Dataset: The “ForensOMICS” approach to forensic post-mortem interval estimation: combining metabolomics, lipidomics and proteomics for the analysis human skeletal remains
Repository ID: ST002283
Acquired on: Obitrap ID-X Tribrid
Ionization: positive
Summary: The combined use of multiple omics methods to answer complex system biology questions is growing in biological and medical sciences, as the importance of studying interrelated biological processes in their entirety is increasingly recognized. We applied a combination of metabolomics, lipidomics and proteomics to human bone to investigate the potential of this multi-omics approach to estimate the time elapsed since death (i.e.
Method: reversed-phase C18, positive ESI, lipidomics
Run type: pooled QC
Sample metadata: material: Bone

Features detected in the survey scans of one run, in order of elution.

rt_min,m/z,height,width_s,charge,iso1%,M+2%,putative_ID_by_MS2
4.82,838.6378,2.1e6,10,1,53,-,
4.85,599.4636,2.3e6,6,-,-,-,
5.24,850.2490,5.6e6,6,1,85,71,
5.24,878.2799,3.7e6,5,1,73,64,
5.29,675.5426,1.4e7,6,1,43,10,C37H75N2O6P [M+H]+
5.29,670.2411,2.5e6,6,1,62,41,
5.42,701.5583,1.1e7,6,1,42,10,C39H78N2O6P+
5.42,472.4357,3.4e6,5,1,30,-,
5.42,792.6559,3.1e6,7,1,54,15,
5.44,696.5764,2.3e6,10,1,47,-,
5.51,604.5041,3.5e6,7,1,38,8,
5.60,431.3519,2.9e7,5,1,31,5,C28H47O3+
5.60,476.4098,6.8e6,5,1,32,5,
5.60,680.5814,3.9e6,6,1,52,12,
5.62,652.5505,3.0e6,10,1,43,-,
5.68,531.4072,4.6e7,5,1,33,4,
5.68,576.4647,4.1e7,5,1,36,7,C32H66NO5S+
5.68,553.3891,4.5e6,6,1,37,6,C30H58NaO5S+
5.69,393.3156,2.4e6,5,1,32,-,
5.76,678.5656,2.8e6,13,1,43,-,C41H76NO6+
5.87,689.5581,9.5e6,6,1,41,9,
5.91,652.5502,2.1e6,6,1,39,-,
5.98,678.5658,4.7e6,6,1,47,-,
5.98,659.9824,4.2e6,5,-,-,-,
5.98,667.9798,2.4e6,5,-,-,-,
5.98,645.9666,2.2e6,13,-,-,-,
6.07,719.5688,4.0e6,6,1,48,12,C39H79N2O7P [M+H]+
6.13,564.5342,2.6e6,5,1,39,10,C36H70NO3+
6.19,924.2680,3.7e6,6,1,84,77,
6.26,589.5123,5.4e6,7,-,-,-,
6.29,588.5090,1.4e7,7,-,-,-,
6.29,744.2596,3.8e6,4,1,61,44,
6.29,806.6710,3.1e6,4,1,47,49,
6.29,824.6585,2.9e6,9,1,47,-,
6.29,850.6743,2.8e6,11,1,48,-,
6.29,447.3831,2.7e6,5,1,34,-,C29H51O3+
6.29,656.5808,2.2e6,5,1,41,-,
6.30,654.5657,3.8e6,7,1,44,-,C39H76NO6+
6.36,682.5963,2.4e6,7,1,52,13,
6.42,703.5736,2.8e8,7,1,45,11,
6.42,725.5554,1.4e7,6,1,47,11,
6.47,732.5518,6.3e6,6,1,48,12,
6.47,782.5680,2.6e6,5,1,45,16,
6.51,798.6430,2.4e6,7,1,50,-,
6.52,820.6867,4.6e6,5,1,49,19,
6.52,792.6556,2.6e6,5,1,53,20,
6.53,729.5893,4.9e6,7,1,52,10,C41H82N2O6P+
6.53,1194.8144,4.0e6,6,1,88,42,
6.60,824.6584,3.3e6,12,-,-,-,
6.69,758.5679,1.3e7,6,1,48,14,C42H81NO8P+
6.70,622.5394,3.8e6,7,1,53,20,
6.70,594.5081,2.1e6,7,1,44,20,
6.76,784.5835,3.3e6,5,1,50,18,
6.77,510.4876,6.3e6,4,1,33,7,Cer 32:1;O2; C32H63NO3 [M+H]+
6.77,703.5065,4.9e6,3,2,71,-,
6.77,637.4673,4.6e6,24,2,68,-,
6.77,492.4773,4.4e6,4,1,33,8,C32H62NO2+
6.77,614.4829,4.1e6,3,-,-,-,
6.77,615.4541,4.0e6,71,2,70,-,
6.77,769.5458,4.0e6,3,2,67,-,
6.77,726.0214,3.6e6,5,2,45,-,
6.77,593.4412,3.5e6,4,1,27,-,
6.77,681.9953,3.5e6,3,-,-,-,
6.77,748.0345,3.5e6,3,-,-,-,
6.77,702.5353,2.8e6,3,1,35,-,
6.77,571.4278,2.8e6,24,-,-,-,
6.77,689.4909,2.6e6,3,1,43,-,
6.77,645.4648,2.6e6,3,-,-,-,
6.77,623.4516,2.5e6,15,2,64,-,
6.77,549.4152,2.4e6,90,-,-,-,
6.77,791.5583,2.4e6,3,-,-,-,
6.77,600.4674,2.4e6,3,-,-,-,
6.77,563.5027,2.3e6,5,1,46,-,
6.77,644.4935,2.1e6,3,-,-,-,
6.82,705.5897,4.2e7,6,1,44,11,C39H82N2O6P+
6.82,659.4806,5.8e6,49,-,-,-,
6.82,725.5199,4.0e6,53,-,-,-,
6.82,631.4955,2.9e6,3,1,44,-,
6.83,747.5328,4.0e6,19,-,-,-,
6.83,826.6744,3.3e6,9,1,53,21,
6.83,593.9430,2.3e6,49,1,14,-,
6.88,536.5033,7.5e6,5,1,34,7,
6.88,518.4928,3.5e6,5,1,35,7,C34H64NO2+
6.88,852.6901,3.2e6,10,1,55,-,
6.92,810.6797,2.5e6,9,1,44,9,
6.93,536.1649,3.2e6,6,-,-,-,
6.94,717.5898,1.3e7,6,1,48,12,
6.99,998.2868,3.4e6,5,1,100,89,
7.04,808.6646,2.1e6,17,-,-,-,
7.10,601.4386,2.3e6,109,-,-,-,
7.13,937.7509,3.9e6,9,-,-,-,
7.13,556.4411,3.5e6,8,-,-,-,
7.13,818.2781,3.4e6,5,1,78,58,
7.13,952.7420,3.3e6,7,-,-,-,
7.13,910.7285,2.4e6,7,1,51,-,
7.13,954.7563,2.4e6,7,1,62,-,
7.13,369.3520,2.3e6,5,1,27,-,C27H45+
7.13,979.7616,2.1e6,7,-,-,-,
7.16,908.7164,5.2e6,7,1,66,-,
7.16,938.7606,3.4e6,8,-,-,-,
7.16,978.7578,3.1e6,7,-,-,-,
7.17,936.7469,6.6e6,10,-,-,-,
7.17,962.7632,6.3e6,12,1,68,-,
7.17,934.7320,6.0e6,7,1,63,-,
7.17,570.4567,4.8e6,35,-,-,-,
7.17,980.7726,3.0e6,10,-,-,-,
7.17,667.4782,2.9e6,25,-,-,-,
7.17,792.0606,2.5e6,3,1,20,-,
7.17,733.5172,2.5e6,10,2,65,-,
7.17,628.5502,2.3e6,7,1,50,-,
7.17,892.7213,2.3e6,11,1,67,-,
7.22,656.5814,2.7e6,7,-,-,-,
7.23,662.4998,4.7e6,4,1,44,10,
7.25,506.4928,2.7e6,5,1,42,-,C33H64NO2+
7.26,524.5032,4.2e6,5,1,34,8,C33H65NO3 [M+H]+
7.27,682.5970,3.2e6,8,1,47,16,
7.29,654.5659,2.2e6,10,-,-,-,
7.36,734.5684,3.6e7,5,1,45,10,
7.37,988.7787,3.2e6,19,1,65,-,
7.39,960.7478,3.0e6,16,1,69,-,
7.42,731.6052,6.3e7,5,1,47,12,C41H84N2O6P+
7.42,760.5837,5.8e7,5,1,48,13,C42H82NO8P [M+H]+
7.42,711.5042,2.4e6,35,-,-,-,
7.42,753.5870,2.1e6,5,1,49,14,
7.44,810.5992,3.0e6,4,1,54,16,PC 38:4; C46H84NO8P [M+H]+
7.52,946.7672,4.0e6,20,1,60,-,
7.52,918.7365,2.9e6,23,1,69,-,
7.52,746.5615,2.5e6,17,-,-,-,
7.53,757.6204,5.2e6,5,1,45,13,C43H86N2O6P+
7.53,944.7521,3.4e6,23,1,64,-,
7.53,972.7822,3.0e6,15,1,68,-,
7.53,783.6358,2.5e6,6,1,48,19,
7.57,608.5239,2.5e6,6,1,43,-,C37H70NO5+
7.60,786.5993,1.0e7,6,1,49,18,C44H85NO8P+
7.64,1072.3051,2.8e6,5,1,95,94,
7.67,966.7916,3.4e6,24,1,49,-,
7.67,606.5446,2.5e6,5,1,39,-,
7.67,939.7660,2.5e6,22,1,62,-,
7.74,538.5186,7.4e7,6,1,39,8,Cer 34:1;O2; C34H67NO3 [M+H]+
7.74,520.5083,4.6e7,5,1,38,7,C34H66NO2+
7.74,560.5005,6.1e6,6,1,38,6,
7.74,1076.0292,2.6e6,5,1,68,24,
7.74,910.7314,2.5e6,15,-,-,-,
7.75,733.6208,7.9e6,5,1,43,11,SM 36:0;O2; C41H85N2O6P [M+H]+
7.75,610.1832,4.9e6,5,1,54,37,
7.75,594.5082,4.4e6,5,1,37,9,
7.75,566.4769,2.9e6,5,1,33,13,
7.75,726.5868,2.5e6,7,1,43,-,
7.76,608.5239,3.6e6,7,1,44,13,C37H70NO5+
7.84,564.5341,3.6e6,5,1,47,9,Cer 36:2;O2; C36H69NO3 [M+H]+
7.84,752.6019,2.7e6,7,1,57,-,
7.85,964.7781,9.2e6,9,1,65,-,
7.85,948.7831,4.6e6,9,1,63,-,
7.85,990.7942,3.7e6,7,1,66,-,
7.85,922.7666,3.7e6,14,1,44,19,
7.85,892.2958,2.7e6,4,1,84,59,
7.85,974.7977,2.2e6,15,1,54,-,
7.86,936.7474,7.8e6,23,1,61,-,
7.91,773.5364,2.2e6,10,1,47,-,
7.92,663.4527,2.6e8,6,1,47,11,
7.92,680.4787,2.0e8,6,1,47,11,
7.92,634.5394,7.0e6,7,1,42,-,
7.92,685.4341,6.8e6,7,1,47,12,
7.93,720.5886,2.4e6,6,1,36,-,C40H83NO7P+
7.97,708.5102,1.5e8,9,1,47,12,
7.97,736.5417,5.1e6,10,1,51,-,
7.97,746.6046,3.7e6,6,1,44,19,
7.97,512.4151,2.8e6,30,-,-,-,
7.97,468.3891,2.6e6,26,-,-,-,
7.97,722.5254,2.5e6,8,1,55,-,
7.98,962.7632,1.2e7,14,1,68,-,
8.00,967.7183,2.6e6,12,1,68,-,
8.01,798.6445,2.3e6,9,-,-,-,
8.03,990.7943,7.9e6,10,1,64,-,
8.03,540.5342,5.7e6,6,1,40,7,
8.03,826.6740,2.2e6,8,-,-,-,
8.03,606.5446,2.1e6,9,1,39,-,
8.11,632.5966,6.2e6,6,1,43,10,C41H78NO3+
8.13,946.7678,1.1e7,21,1,61,-,
8.13,537.4870,7.3e6,5,1,36,10,C34H65O4+
8.13,974.7987,6.9e6,16,1,64,-,
8.13,951.7235,2.2e6,19,-,-,-,
8.14,582.5446,4.3e6,5,1,43,11,
8.14,912.7472,3.1e6,11,1,61,20,
8.15,738.6226,2.5e6,12,-,-,-,
8.15,710.5918,2.1e6,14,-,-,-,
8.18,552.5342,2.4e6,6,-,-,-,Cer 35:1;O2; C35H69NO3 [M+H]+
8.21,762.5994,4.8e6,4,1,50,14,PC 34:0; C42H84NO8P [M+H]+
8.22,550.6279,3.9e6,4,1,36,7,
8.22,736.6077,3.0e6,11,1,49,-,
8.22,764.6384,2.7e6,12,1,57,14,
8.24,608.5605,1.2e7,5,1,38,8,
8.24,789.6186,4.5e6,6,-,-,-,
8.25,563.5027,1.4e7,5,1,41,8,C36H67O4+
8.25,580.5292,6.9e6,5,1,46,-,
8.27,788.6150,9.3e6,6,-,-,-,C44H87NO8P+
8.27,918.7367,5.1e6,22,1,60,-,
8.27,820.6639,2.1e6,15,1,53,-,
8.28,759.6362,2.5e7,5,1,47,13,C43H87N2O6P [M+H]+
8.28,944.7524,5.7e6,18,1,61,-,
8.28,972.7834,4.6e6,19,1,70,-,
8.32,811.6670,3.7e7,5,1,54,15,SM 42:3;O2; C47H91N2O6P [M+H]+
8.34,938.7627,1.1e7,15,1,59,-,
8.34,966.7922,9.2e6,15,1,59,-,
8.34,740.6023,2.5e6,5,1,47,-,
8.34,728.6015,2.4e6,4,-,-,-,
8.34,943.7203,2.3e6,16,-,-,-,
8.34,762.6227,2.2e6,11,1,47,-,
8.35,785.6516,2.0e7,5,1,48,14,C45H90N2O6P+
8.35,684.2018,1.1e7,5,1,65,49,
8.37,969.7350,3.0e6,11,1,59,-,
8.38,964.7784,1.3e7,16,1,60,-,
8.38,992.8095,7.2e6,11,1,66,-,
8.38,766.6176,3.0e6,9,1,47,-,
8.38,836.6586,2.7e6,6,1,47,-,
8.41,584.5239,2.1e6,5,1,30,-,DG 32:1; C35H66O5 [M+NH4]+
8.47,728.6018,3.2e6,4,1,46,12,
8.47,953.7400,2.4e6,33,-,-,-,
8.50,726.6231,3.0e6,5,1,45,-,
8.50,768.6325,2.1e6,17,1,46,-,
8.51,754.6177,1.6e7,6,1,54,16,
8.51,824.6589,4.3e6,6,-,-,-,
8.51,792.6327,2.4e6,6,1,48,-,
8.52,610.5394,1.3e7,8,1,43,10,
8.52,976.8137,6.4e6,24,1,64,-,
8.52,752.6382,4.7e6,7,1,55,-,
8.52,716.6176,4.3e6,11,1,48,12,C45H82NO5+
8.52,850.6740,4.0e6,5,1,51,-,
8.52,853.7264,2.6e6,9,1,52,-,
8.52,575.5024,2.4e6,7,1,56,-,
8.52,954.7524,2.2e6,18,-,-,-,
8.54,780.6332,2.3e7,7,1,49,-,
8.54,808.6638,9.3e6,9,1,43,-,
8.54,814.6303,4.1e6,5,1,50,27,PC 38:2; C46H88NO8P [M+H]+
8.54,785.5885,2.2e6,7,1,41,-,
8.57,566.5496,1.3e7,5,1,37,7,Cer 36:1;O2; C36H71NO3 [M+H]+
8.57,548.5394,6.4e6,5,1,36,-,
8.57,601.5180,3.9e6,6,1,47,8,
8.57,641.5105,3.1e6,5,1,35,-,
8.57,826.6738,2.4e6,7,1,49,14,
8.58,636.5551,3.7e7,6,1,42,10,DG 36:3; C39H70O5 [M+NH4]+
8.58,664.5864,4.5e6,5,1,40,10,
8.61,799.6672,7.9e6,5,1,53,15,C46H92N2O6P+
8.62,948.7832,1.5e7,28,1,62,-,
8.62,927.7241,2.7e6,24,1,41,-,
8.62,840.6869,2.5e6,15,-,-,-,
8.64,838.6744,7.0e6,8,1,55,-,
8.64,912.7452,2.5e6,18,-,-,-,
8.65,806.6487,8.5e6,7,1,53,-,C48H88NO8+
8.65,896.7516,7.8e6,7,1,55,-,
8.65,773.6516,5.7e6,6,1,48,13,
8.65,864.6899,4.1e6,7,1,55,-,
8.65,866.7045,3.5e6,16,1,49,-,
8.65,834.6800,3.5e6,10,1,47,16,
8.65,969.8128,3.4e6,12,-,-,-,
8.68,922.7672,1.5e7,25,1,61,-,
8.68,940.7782,9.6e6,12,1,51,17,
8.68,921.7558,5.9e6,26,-,-,-,
8.68,968.8084,5.7e6,12,-,-,-,
8.68,894.7362,3.9e6,23,1,71,-,
8.68,936.7463,3.7e6,26,-,-,-,
8.68,925.7865,3.2e6,23,1,33,-,
8.69,994.8245,2.6e6,18,1,59,21,
8.73,920.7522,9.5e6,28,-,-,-,
8.73,937.7493,2.5e6,27,-,-,-,
8.74,726.5869,5.0e6,5,1,45,26,
8.75,796.6643,5.3e6,7,1,52,-,
8.75,778.6536,2.6e6,16,-,-,-,
8.76,750.6234,2.9e6,10,-,-,-,
8.76,825.6980,2.2e6,7,-,-,-,
8.77,752.6021,4.0e6,5,1,46,-,
8.78,754.6172,4.4e6,6,1,50,-,
8.78,975.8025,2.9e6,23,-,-,-,
8.79,892.7210,2.3e6,32,1,69,-,
8.80,820.6646,5.5e6,5,1,46,-,
8.81,918.7369,5.0e6,19,-,-,-,
8.81,952.8121,3.8e6,21,-,-,-,
8.81,962.7626,3.5e6,29,-,-,-,
8.84,846.6799,2.9e6,6,-,-,-,
8.85,712.6077,3.0e6,11,1,49,17,
8.85,958.8040,2.3e6,16,1,68,-,
8.86,738.6236,1.5e7,10,1,50,24,
8.86,766.6530,1.4e7,7,1,45,11,
8.86,972.7334,2.8e6,4,1,59,22,C54H101NO13 [M+H]+
8.86,851.7139,2.8e6,17,-,-,-,
8.86,776.6388,2.2e6,11,1,46,-,
8.89,565.5182,3.9e7,4,1,38,9,C36H69O4+
8.89,610.5759,1.6e7,5,1,39,10,
8.89,582.5448,7.4e6,5,1,39,-,
8.89,793.6730,6.4e6,12,1,26,-,
8.89,539.5029,4.9e6,5,1,38,8,C34H67O4+
8.89,587.5002,3.6e6,5,1,50,-,
8.89,584.5591,2.8e6,4,1,35,-,
8.89,547.5080,2.5e6,6,1,43,-,
8.92,764.6388,1.8e7,11,1,53,-,
8.92,792.6691,1.2e7,12,-,-,-,
8.92,822.6794,6.1e6,14,1,58,-,
8.92,850.7098,5.2e6,17,-,-,-,
8.92,919.7403,3.0e6,20,-,-,-,
8.93,848.6951,6.5e6,13,-,-,-,C51H94NO8+
8.93,820.6643,3.3e6,5,1,63,-,
8.95,835.6658,3.7e6,5,1,45,13,
8.96,813.6830,1.2e8,6,1,55,15,C47H93N2O6P [M+H]+
8.96,944.7523,4.5e6,29,1,64,-,
8.96,849.6986,3.9e6,12,-,-,-,
8.97,758.2207,1.1e7,5,1,70,56,
8.97,874.7107,3.3e6,20,-,-,-,
9.00,809.6510,2.2e6,3,1,46,17,
9.00,787.6674,8.9e7,5,1,50,14,
9.00,875.7137,2.2e6,19,-,-,-,
9.01,818.6849,6.4e6,7,1,57,17,
9.01,770.6479,5.0e6,4,1,50,14,
9.02,790.6542,1.1e7,8,1,58,-,
9.02,756.6333,7.4e6,4,1,49,13,
9.02,768.6334,6.9e6,4,1,49,-,
9.02,876.7258,5.6e6,17,1,59,-,
9.02,881.7582,2.1e6,15,1,41,-,
9.03,797.6671,2.8e6,12,-,-,-,
9.03,782.6835,2.7e6,6,1,58,-,
9.06,794.6485,5.9e6,6,1,53,-,C47H84O8 [M+NH4]+
9.08,903.7440,3.0e6,20,-,-,-,
9.10,898.7663,3.8e6,7,1,53,18,
9.13,924.7830,2.5e7,7,1,64,22,
9.13,940.7778,6.9e6,18,1,60,-,
9.13,929.7417,5.2e6,7,1,41,12,
9.13,902.7416,5.0e6,18,-,-,-,
9.14,612.5550,9.5e6,6,1,47,10,
9.14,548.5030,4.1e6,5,1,34,-,
9.14,955.7568,3.4e6,15,1,60,21,
9.14,577.5180,2.7e6,6,-,-,-,
9.15,603.5337,5.2e6,5,-,-,-,C39H71O4+
9.15,798.6775,2.3e6,15,-,-,-,
9.16,754.6538,8.1e6,5,1,56,-,C45H88NO7+
9.17,782.6489,3.7e7,6,1,52,16,HexCer 40:2;O2; C46H87NO8 [M+H]+
9.17,638.5707,3.2e7,6,1,45,10,DG 36:2; C39H72O5 [M+NH4]+
9.17,787.6042,3.4e6,5,1,61,16,
9.17,840.6898,2.9e6,7,1,62,-,
9.17,643.5261,2.4e6,6,1,53,13,
9.17,604.5371,2.1e6,7,-,-,-,
9.18,808.6643,3.6e7,6,1,52,-,
9.18,780.6695,8.3e6,6,1,47,-,C47H90NO7+
9.18,836.6949,8.0e6,11,-,-,-,
9.18,967.7974,4.5e6,20,-,-,-,
9.18,868.7207,3.3e6,13,1,61,29,
9.18,813.6194,2.9e6,5,1,49,-,
9.18,666.6022,2.4e6,5,1,49,-,
9.21,837.6984,4.8e6,6,1,32,-,
9.21,968.8059,2.8e6,20,1,44,17,
9.25,789.6826,3.1e6,7,1,52,15,SM 40:0;O2; C45H93N2O6P [M+H]+
9.28,952.8109,7.9e6,15,1,41,-,
9.28,979.8340,2.9e6,14,1,31,-,
9.28,830.6853,2.5e6,8,-,-,-,
9.30,950.7988,2.1e7,15,1,61,-,
9.30,964.7780,6.7e6,21,1,62,-,
9.30,594.5810,6.6e6,4,1,36,10,
9.30,778.6540,5.9e6,11,-,-,-,
9.30,938.7620,5.4e6,22,1,59,-,
9.30,752.6385,4.9e6,11,1,46,-,
9.30,978.8295,4.8e6,14,-,-,-,
9.30,894.7366,3.4e6,21,1,64,-,
9.30,972.7827,2.7e6,46,1,68,-,
9.30,900.7264,2.6e6,18,1,65,-,
9.30,990.7935,2.3e6,29,-,-,-,
9.31,801.6830,1.6e7,6,1,48,15,
9.31,646.6125,1.1e7,5,1,49,14,Cer 42:3;O2; C42H79NO3 [M+H]+
9.31,628.6018,2.4e6,6,1,55,18,
9.36,620.5965,5.6e6,6,1,46,9,
9.36,779.6573,2.6e6,11,-,-,-,
9.37,824.6954,4.2e6,12,1,60,-,
9.37,806.6846,3.4e6,12,1,57,-,
9.37,926.7420,2.6e6,14,-,-,-,
9.41,740.6388,4.7e6,11,1,51,14,
9.41,980.8092,2.7e6,17,-,-,-,
9.42,804.6694,2.8e6,6,1,49,-,
9.43,766.6542,3.4e7,9,1,55,19,
9.43,794.6839,2.4e7,10,1,50,14,
9.43,850.7106,1.2e7,12,1,59,-,
9.43,879.7446,7.0e6,17,-,-,-,
9.43,700.6437,3.7e6,5,1,48,12,
9.43,954.7840,2.1e6,10,1,51,-,
9.44,818.6849,3.6e6,12,1,60,-,
9.44,846.7158,2.5e6,12,1,55,-,
9.48,878.7404,1.3e7,17,-,-,-,
9.48,832.2389,1.0e7,5,1,78,62,
9.48,808.7002,3.5e6,12,1,54,-,
9.48,771.6093,2.5e6,10,1,74,-,
9.51,797.6248,2.3e6,9,1,46,-,
9.52,792.6697,3.6e7,9,1,51,-,C48H90NO7+
9.52,876.7265,2.1e7,12,1,59,-,C53H98NO8+
9.52,820.7005,1.9e7,10,1,57,21,
9.52,834.7159,6.3e6,12,1,51,-,
9.52,974.7476,3.3e6,4,1,57,24,C54H103NO13 [M+H]+
9.52,1006.8253,2.3e6,12,1,65,-,
9.52,970.7689,2.1e6,15,-,-,-,
9.56,904.7566,2.4e7,14,1,57,-,
9.56,902.7423,2.2e7,10,1,59,-,C55H96O8 [M+NH4]+
9.56,931.7762,1.2e7,15,-,-,-,
9.56,938.7995,2.9e6,13,1,78,-,
9.56,909.7130,2.5e6,20,-,-,-,
9.57,634.6122,2.5e6,5,1,45,-,
